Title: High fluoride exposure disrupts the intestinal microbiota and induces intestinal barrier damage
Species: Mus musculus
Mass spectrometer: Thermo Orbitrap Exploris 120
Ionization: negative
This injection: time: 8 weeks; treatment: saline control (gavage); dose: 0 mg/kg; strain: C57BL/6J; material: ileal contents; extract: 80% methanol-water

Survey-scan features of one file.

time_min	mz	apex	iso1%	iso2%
4.40	479.3001	7.8e5	-	-
4.40	871.2797	7.0e5	60	-
4.40	916.5746	5.7e5	65	-
4.40	973.6359	5.3e5	59	-
4.40	907.4864	4.7e5	-	-
4.40	599.3424	3.4e6	-	-
4.40	557.3053	7.3e5	-	-
4.40	416.2101	6.7e5	-	-
4.41	556.2939	1.1e6	-	-
4.41	484.2727	2.6e6	31	-
4.41	508.2731	1.8e6	23	-
4.41	966.5554	8.1e5	79	-
4.41	271.1336	5.1e5	-	-
4.41	493.3166	4.9e5	-	-
4.42	448.3059	3.2e6	38	-
4.42	902.5975	2.9e6	64	23
4.42	918.5920	2.0e6	58	-
4.42	845.5399	1.1e6	62	-
4.42	936.5495	9.8e5	-	-
4.42	121.8093	7.2e5	-	-
4.42	271.0605	5.5e5	-	-
4.42	554.2791	4.6e5	-	-
4.42	319.1213	4.5e5	-	-
4.42	459.2508	3.7e6	27	32
4.42	99.5031	3.1e6	-	-
4.42	600.3459	1.1e6	-	-
4.42	509.7589	8.7e5	-	-
4.42	907.5776	5.0e5	-	-
4.42	508.7572	3.0e6	48	-
4.42	541.2099	2.6e6	-	-
4.42	285.1701	2.4e6	19	-
4.42	922.5692	2.0e6	75	27
4.42	712.8998	1.5e6	53	-
4.42	994.6217	1.1e6	61	-
4.42	391.2475	1.0e6	-	-
4.42	486.2696	1.0e6	-	-
4.42	955.5770	1.0e6	42	-
4.42	92.5076	8.8e5	-	-
4.42	101.3921	7.3e5	-	-
4.42	369.0635	6.8e5	-	-
4.42	475.2662	5.3e5	-	-
4.42	872.5862	4.7e5	-	-
4.43	225.1490	2.9e6	-	-
4.43	391.1783	2.0e6	-	-
4.43	851.5423	1.8e6	51	44
4.43	92.3965	1.7e6	-	-
4.43	101.2807	1.4e6	-	-
4.43	884.5879	1.3e6	71	-
4.43	961.6247	1.1e6	-	-
4.43	951.5449	8.9e5	-	-
4.43	121.8099	8.1e5	-	-
4.43	900.5832	6.9e5	-	-
4.43	99.7263	6.4e5	-	-
4.43	529.3085	5.7e5	-	-
4.43	576.2248	5.5e5	-	-
4.43	112.9370	5.2e5	-	-
4.43	111.0197	4.8e5	-	-
4.43	525.2152	3.4e6	42	-
4.43	536.3209	2.8e6	30	-
4.43	477.3042	2.5e6	-	-
4.43	99.6150	2.2e6	-	-
4.43	227.1283	2.1e6	-	-
4.43	331.2481	2.1e6	-	-
4.43	90.6193	2.0e6	-	-
4.43	964.5438	2.0e6	62	-
4.43	704.9029	1.5e6	-	-
4.43	867.5372	1.5e6	-	-
4.43	433.2254	1.3e6	-	-
4.43	90.7308	1.0e6	-	-
4.43	967.5463	6.4e5	-	-
4.43	462.2516	5.0e5	-	-
4.44	914.5234	2.4e6	-	-
4.44	937.5690	2.0e6	-	-
4.44	544.2648	1.3e6	-	-
4.44	507.2042	1.2e6	38	-
4.44	713.4017	1.1e6	-	-
4.44	906.5738	1.0e6	-	-
4.44	996.5142	5.8e5	-	-
4.44	904.5583	5.8e5	-	-
4.44	819.4906	5.4e5	-	-
4.44	425.7295	5.2e5	-	-
4.44	671.2737	3.4e6	-	-
4.44	449.1802	2.2e6	-	-
4.44	583.3120	1.8e6	-	-
4.44	899.5296	1.3e6	-	-
4.44	993.5093	1.0e6	-	-
4.44	542.2121	8.7e5	-	-
4.44	455.2468	4.5e5	-	-
4.45	244.1548	1.6e6	-	-
4.45	588.1631	1.5e6	-	-
4.45	705.4039	1.2e6	-	-
4.45	501.7611	9.7e5	-	-
4.45	255.1595	8.5e5	-	-
4.45	868.5419	7.7e5	-	-
4.45	397.1858	6.5e5	-	-
4.45	242.1756	1.5e6	-	-
4.45	528.2987	1.2e6	-	-
4.45	121.8104	8.5e5	-	-
4.45	533.2414	7.2e5	-	-
4.45	915.5257	6.8e5	-	-
4.45	574.2503	5.9e5	-	-
4.45	425.2279	5.5e5	-	-
4.45	559.2930	5.0e5	-	-
4.45	411.0682	4.8e5	-	-
4.45	555.2098	4.6e5	-	-
4.46	976.6126	3.1e6	56	-
4.46	992.6080	1.5e6	-	-
4.46	283.1907	4.6e5	-	-
4.46	487.2963	1.4e6	-	-
4.46	491.2382	1.3e6	-	-
4.46	672.2765	1.2e6	-	-
4.46	858.6080	1.0e6	61	-
4.46	535.3372	7.6e5	-	-
4.46	297.1268	7.5e5	-	-
4.47	251.0953	3.6e6	11	-
4.47	992.5054	1.4e6	-	-
4.47	297.6189	1.1e6	-	-
4.47	589.1624	1.1e6	26	-
4.47	668.2516	9.8e5	-	-
4.47	604.3036	9.2e5	-	-
4.47	547.2673	7.6e5	-	-
4.47	669.2548	7.6e5	-	-
4.47	954.5665	6.7e5	-	-
4.47	874.6042	6.3e5	-	-
4.47	517.3160	5.1e5	-	-
4.47	546.2552	2.1e6	-	-
4.47	443.1769	1.1e6	-	-
4.47	311.1680	7.4e5	-	-
4.47	565.3003	5.5e5	-	-
4.48	341.0726	1.8e6	-	-
4.48	480.3318	7.5e5	-	-
4.48	447.2378	5.9e5	-	-
4.48	551.3213	5.4e5	-	-
4.48	328.1217	4.8e5	-	-
4.48	996.5691	1.2e6	-	-
4.48	827.5295	1.0e6	62	-
4.48	974.5984	8.1e5	66	-
4.48	523.1993	7.2e5	-	-
4.48	99.2795	7.0e5	-	-
4.48	549.3053	6.5e5	-	-
4.48	856.5932	6.4e5	-	-
4.48	430.0628	5.9e5	-	-
4.48	153.8683	5.0e5	-	-
4.49	330.1373	1.9e6	26	-
4.49	383.1157	1.4e6	-	-
4.49	817.4760	7.6e5	43	-
4.49	252.0728	7.1e5	-	-
4.49	117.0190	6.9e5	-	-
4.49	101.0241	6.7e5	-	-
4.49	135.8945	6.4e5	-	-
4.49	353.2320	5.5e5	-	-
4.49	313.1184	4.6e5	-	-
4.49	329.2326	3.2e6	29	-
4.49	554.3151	3.1e6	32	-
4.49	365.2323	3.1e6	28	-
4.49	441.2400	1.7e6	31	36
4.49	499.7514	1.5e6	62	-
4.49	509.2178	9.9e5	40	-
4.49	439.2245	6.3e5	-	-
4.49	199.8046	5.6e5	-	-
4.49	505.1887	5.2e5	-	-
4.49	465.1576	4.9e5	-	-
4.49	853.4765	4.7e5	70	-
4.49	487.5187	4.6e5	-	-
4.49	422.2617	4.5e5	-	-
4.49	785.3559	3.5e6	60	17
4.49	538.3200	2.3e6	-	-
4.49	136.8913	1.5e6	-	-
4.49	343.1177	1.4e6	-	-
4.49	558.2556	1.1e6	36	-
4.49	703.3840	7.6e5	40	-
4.49	492.3323	7.0e5	46	-
4.49	371.1161	6.7e5	-	-
4.49	485.2558	6.7e5	-	-
4.49	549.2149	6.4e5	-	-
4.49	277.7694	5.7e5	-	-
4.49	503.2998	5.1e5	-	-
4.49	259.0824	4.9e5	-	-
4.49	413.0534	4.6e5	-	-
4.49	771.5037	4.6e5	-	-
4.49	721.3937	4.5e5	-	-
4.49	541.2830	4.5e5	-	-
4.50	703.2385	2.0e6	47	12
4.50	381.1943	1.2e6	34	-
4.50	195.8104	1.2e6	-	-
4.50	627.3636	8.8e5	44	-
4.50	489.3206	7.6e5	-	-
4.50	479.3008	6.5e5	-	-
4.50	411.2374	5.2e5	-	-
4.50	935.5526	5.0e5	-	-
4.50	511.2731	4.7e5	-	-
4.50	443.0433	4.7e5	-	-
4.50	561.3090	3.0e6	-	-
4.50	809.5189	2.1e6	55	-
4.50	485.2911	1.7e6	45	-
4.50	260.1081	6.2e5	-	-
4.50	513.2892	5.5e5	-	-
4.50	318.1737	4.6e5	-	-
4.50	433.0140	4.5e5	-	-
4.50	316.6320	4.5e5	-	-
